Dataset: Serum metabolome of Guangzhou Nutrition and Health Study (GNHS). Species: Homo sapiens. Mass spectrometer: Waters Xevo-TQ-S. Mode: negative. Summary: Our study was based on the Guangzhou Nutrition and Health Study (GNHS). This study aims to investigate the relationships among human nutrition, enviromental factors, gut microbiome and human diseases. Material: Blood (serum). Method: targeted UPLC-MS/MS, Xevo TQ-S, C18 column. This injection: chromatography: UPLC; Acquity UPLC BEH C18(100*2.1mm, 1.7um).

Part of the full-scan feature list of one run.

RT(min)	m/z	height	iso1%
4.50	222.000	1.8e5	-
4.51	223.900	4.6e4	-
4.52	322.000	3.0e2	-
4.53	252.000	6.9e4	-
4.67	316.000	7.8e4	-
4.70	222.000	1.3e4	-
4.74	252.000	3.8e4	-
4.75	316.000	1.6e4	-
4.76	316.000	6.8e3	-
4.83	223.900	3.1e4	-
4.84	222.000	2.6e4	-
